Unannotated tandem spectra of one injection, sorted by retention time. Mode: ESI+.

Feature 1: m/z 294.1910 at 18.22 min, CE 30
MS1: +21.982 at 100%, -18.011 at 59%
51.8345;869
53.3151;866
59.0135;976
208.2481;999

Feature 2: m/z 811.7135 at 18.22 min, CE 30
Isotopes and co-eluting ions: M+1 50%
108.0131;462
110.8760;412
174.9274;418
184.0731;999
316.2953;442
471.1437;567

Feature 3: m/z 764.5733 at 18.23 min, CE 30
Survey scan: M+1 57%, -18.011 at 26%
88.1120;40
97.9451;27
102.1275;999
334.9250;33
378.9144;28
490.0551;30
558.5450;28
633.6304;31

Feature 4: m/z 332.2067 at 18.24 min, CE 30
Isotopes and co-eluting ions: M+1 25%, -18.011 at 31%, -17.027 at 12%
50.9526;241
59.9028;288
60.0809;299
88.1120;999

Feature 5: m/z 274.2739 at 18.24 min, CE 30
66.4789;153
85.6750;139
113.0604;134
113.7926;140
153.5217;163
172.1074;141
274.2729;999

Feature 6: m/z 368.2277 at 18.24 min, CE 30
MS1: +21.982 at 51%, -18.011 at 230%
50.9406;905
53.2931;757
57.6354;881
88.1120;999
90.8917;773

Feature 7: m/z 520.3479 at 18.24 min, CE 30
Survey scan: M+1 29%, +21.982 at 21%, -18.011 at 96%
68.0166;104
88.1118;999
102.1278;497
493.8671;135

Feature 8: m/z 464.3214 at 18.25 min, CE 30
74.0962;999
88.1119;868
102.1279;554
288.1269;140

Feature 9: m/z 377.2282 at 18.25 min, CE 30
59.0603;988
88.1121;999
93.5624;394
94.6935;440
100.3569;408
234.8051;422

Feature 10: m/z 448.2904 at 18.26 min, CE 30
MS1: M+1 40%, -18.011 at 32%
74.0964;70
88.1119;999
102.1277;167
168.7924;40

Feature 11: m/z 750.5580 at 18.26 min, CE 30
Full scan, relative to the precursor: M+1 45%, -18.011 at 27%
88.1119;999
415.8258;21
448.3486;47
736.8836;22

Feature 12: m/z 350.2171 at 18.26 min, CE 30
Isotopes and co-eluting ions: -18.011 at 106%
79.5535;772
214.1735;999
216.6459;872
224.4082;815
263.2708;951

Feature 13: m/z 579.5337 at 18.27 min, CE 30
62.9302;318
88.1122;999
102.1276;337
306.7521;267
339.0349;283
579.5344;936

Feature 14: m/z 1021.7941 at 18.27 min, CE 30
231.4968;866
284.1347;720
961.0262;999

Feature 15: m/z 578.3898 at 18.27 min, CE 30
85.6445;238
88.1120;999
102.1277;562
124.7656;246
208.5004;208
258.4166;260

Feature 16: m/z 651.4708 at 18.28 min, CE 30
69.9693;28
88.1116;42
238.2535;250
250.2528;975
266.1184;28
268.2630;151
443.2979;46
604.5956;43
616.6039;121
651.4720;999

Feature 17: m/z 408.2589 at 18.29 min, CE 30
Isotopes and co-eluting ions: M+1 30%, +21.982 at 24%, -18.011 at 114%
79.9959;601
88.1121;999
89.0595;904
89.1150;792
155.8092;615

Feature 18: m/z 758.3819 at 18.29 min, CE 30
90.0133;805
114.4176;835
174.2539;713
271.6056;724
545.0255;819
675.6063;999

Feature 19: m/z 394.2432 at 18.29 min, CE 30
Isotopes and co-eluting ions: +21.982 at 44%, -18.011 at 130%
84.1006;264
88.1120;999
109.9083;321
133.0856;343
190.9892;342
195.1210;458
321.1385;395
362.2743;407
362.3552;338

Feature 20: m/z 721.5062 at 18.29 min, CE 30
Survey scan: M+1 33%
88.1121;999
117.1190;603
119.9949;640
199.9516;593
373.3701;573

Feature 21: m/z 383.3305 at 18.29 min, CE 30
88.1117;301
102.1279;208
109.1021;207
383.3306;999

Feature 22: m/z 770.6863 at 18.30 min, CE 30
113.0596;999
184.0739;672
196.1644;394
363.1181;337

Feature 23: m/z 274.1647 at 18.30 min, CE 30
64.0533;999
75.0193;949
248.7718;872

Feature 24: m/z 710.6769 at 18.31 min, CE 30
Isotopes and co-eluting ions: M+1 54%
88.1120;999
278.9415;183
394.2035;211
675.0945;222

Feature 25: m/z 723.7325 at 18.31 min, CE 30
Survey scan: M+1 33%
102.1276;999
241.8351;183
279.1750;183
327.2576;199

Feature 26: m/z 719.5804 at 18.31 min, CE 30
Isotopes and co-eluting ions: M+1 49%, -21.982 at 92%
79.9535;55
88.1118;39
184.0731;30
227.8051;32
719.5788;999

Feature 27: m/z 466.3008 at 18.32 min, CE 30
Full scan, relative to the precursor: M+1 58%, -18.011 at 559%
74.0964;999
87.1206;447
88.1118;838
99.0446;552
181.7937;390
291.8323;445
298.2138;484

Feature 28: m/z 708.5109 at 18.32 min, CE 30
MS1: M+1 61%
88.1120;275
345.0938;139
495.2650;885
543.7814;158
551.3274;999
552.3331;150
607.3922;797
663.4500;332

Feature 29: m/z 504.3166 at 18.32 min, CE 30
69.0813;122
88.1121;999
102.1273;329
428.4228;135

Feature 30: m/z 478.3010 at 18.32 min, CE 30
59.0603;36
88.1119;999

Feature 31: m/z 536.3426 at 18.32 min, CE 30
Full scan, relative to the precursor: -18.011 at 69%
59.0602;432
88.1119;999
194.2746;336
267.8510;413
279.5893;399

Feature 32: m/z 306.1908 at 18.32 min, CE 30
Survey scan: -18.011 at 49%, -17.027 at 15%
52.4446;971
67.2045;999
85.3549;935
89.3460;881
197.5066;893

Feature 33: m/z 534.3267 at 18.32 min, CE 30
67.5577;332
75.5613;315
86.0849;263
88.1120;999
111.5336;315
113.7271;286
139.0788;275
147.4198;280
166.7163;291

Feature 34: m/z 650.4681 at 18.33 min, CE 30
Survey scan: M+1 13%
88.1116;37
117.1251;19
120.1404;18
348.1783;41
349.1795;27
442.2934;30
443.2982;66
444.3003;44
454.2756;22
501.1158;20
650.4677;999

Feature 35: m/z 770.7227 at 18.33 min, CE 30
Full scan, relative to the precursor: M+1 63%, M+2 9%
88.1123;480
113.0594;999
151.9552;384
220.2392;546
228.7353;452
296.7799;516
726.9005;454

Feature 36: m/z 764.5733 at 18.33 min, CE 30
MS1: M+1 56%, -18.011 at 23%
88.1124;24
102.1275;999
151.9533;24
496.8217;26

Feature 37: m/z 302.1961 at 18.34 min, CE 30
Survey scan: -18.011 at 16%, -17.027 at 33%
80.3870;770
82.6213;999
90.9146;871

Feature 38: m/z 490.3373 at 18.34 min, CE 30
59.0605;369
88.1116;999
102.1273;189
114.9782;197

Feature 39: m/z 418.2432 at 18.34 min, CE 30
55.5238;200
74.0964;321
88.1121;999
98.5474;193
102.1274;226

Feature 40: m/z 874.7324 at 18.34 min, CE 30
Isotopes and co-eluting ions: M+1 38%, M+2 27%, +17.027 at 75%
92.9751;322
184.0736;595
253.1417;316
694.6725;999
704.5443;330

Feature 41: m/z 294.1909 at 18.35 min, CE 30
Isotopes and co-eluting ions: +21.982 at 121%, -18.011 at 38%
62.8174;950
68.6006;886
85.2715;999
115.4631;874
125.1796;832

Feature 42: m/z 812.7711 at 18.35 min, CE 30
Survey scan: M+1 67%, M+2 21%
88.1119;999
159.8772;205
184.0730;350
290.1794;207
330.1787;260
330.2299;224
412.2747;223

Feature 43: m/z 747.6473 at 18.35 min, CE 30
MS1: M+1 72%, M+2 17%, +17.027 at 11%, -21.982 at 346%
100.8582;68
326.0523;63
415.0628;59
747.6483;999

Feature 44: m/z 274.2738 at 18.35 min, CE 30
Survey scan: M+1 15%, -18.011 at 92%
50.2332;173
60.9036;149
62.1486;153
192.3288;173
265.3178;158
274.2732;999

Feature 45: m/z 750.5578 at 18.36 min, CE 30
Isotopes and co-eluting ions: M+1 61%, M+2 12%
88.1119;999
97.1930;24
126.5855;27
175.2611;22
210.2899;25
308.9682;26
511.9597;31

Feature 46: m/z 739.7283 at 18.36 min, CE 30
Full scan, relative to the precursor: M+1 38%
88.1121;999
113.0595;847
136.9402;455
233.7730;469
429.1478;471
434.3693;423
463.2271;445
489.3953;443
640.0418;488

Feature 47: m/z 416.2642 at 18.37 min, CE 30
88.1119;999
91.0661;301
102.1276;329
150.0928;255

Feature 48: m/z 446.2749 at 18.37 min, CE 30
88.1120;999
102.1283;178
113.0580;156
119.0396;151
327.6742;170

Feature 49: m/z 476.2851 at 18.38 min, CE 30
59.0603;382
88.1119;999
102.1284;356
210.8511;272

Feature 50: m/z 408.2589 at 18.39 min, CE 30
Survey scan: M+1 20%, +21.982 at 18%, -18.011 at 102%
56.9419;792
97.0642;775
106.9219;999
294.2139;897
295.9817;804

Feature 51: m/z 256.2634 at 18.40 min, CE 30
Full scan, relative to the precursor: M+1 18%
54.2148;88
56.6760;94
59.5048;86
65.3736;96
95.1966;85
136.0560;90
137.4669;99
151.5204;105
256.2633;999

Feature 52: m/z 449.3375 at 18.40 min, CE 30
59.0603;999
88.1120;541
95.0860;154
124.0623;157

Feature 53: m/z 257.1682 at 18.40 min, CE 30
69.3139;222
87.1852;153
126.4114;172
132.4116;170
143.4395;184
143.9591;183
168.7598;172
257.1676;999

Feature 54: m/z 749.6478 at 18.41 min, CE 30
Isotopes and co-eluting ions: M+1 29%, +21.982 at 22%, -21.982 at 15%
88.1119;999
175.8885;120
198.8764;94
214.3067;103
233.4293;99

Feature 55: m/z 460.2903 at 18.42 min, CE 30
59.0600;375
59.9103;270
88.1120;812
102.1276;503
119.0854;883
159.0648;999
323.6959;346
383.3156;667

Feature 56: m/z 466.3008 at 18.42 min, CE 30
51.2165;832
55.2954;803
152.4668;814
166.7343;999
428.6201;940

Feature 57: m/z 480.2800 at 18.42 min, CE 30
88.1120;999
89.1156;218
134.2735;167
172.6830;188
362.1017;195

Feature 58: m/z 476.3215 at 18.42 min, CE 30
52.9275;362
59.0604;532
88.1119;999
102.1279;635
154.1571;357
242.2693;364
388.2467;345

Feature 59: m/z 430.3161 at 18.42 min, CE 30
62.7421;180
64.8909;190
75.4944;203
77.3817;180
88.1119;999
102.1276;184
133.7650;203
153.5115;182
157.4848;191
198.6272;197
211.5595;189
390.4984;190

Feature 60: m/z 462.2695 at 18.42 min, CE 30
59.0601;274
88.1121;999
89.9454;203
102.1277;608

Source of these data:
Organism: Caenorhabditis elegans
Acquired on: Thermo Orbitrap ID-X Tribrid
Genotype: osm-8(dr170) mutant
Material: whole worms (day 1 adults)
Method: positive mode lipidomics, C18
Medium: NGM plates with OP50, 51 mM NaCl
Time: day 1 adult
Run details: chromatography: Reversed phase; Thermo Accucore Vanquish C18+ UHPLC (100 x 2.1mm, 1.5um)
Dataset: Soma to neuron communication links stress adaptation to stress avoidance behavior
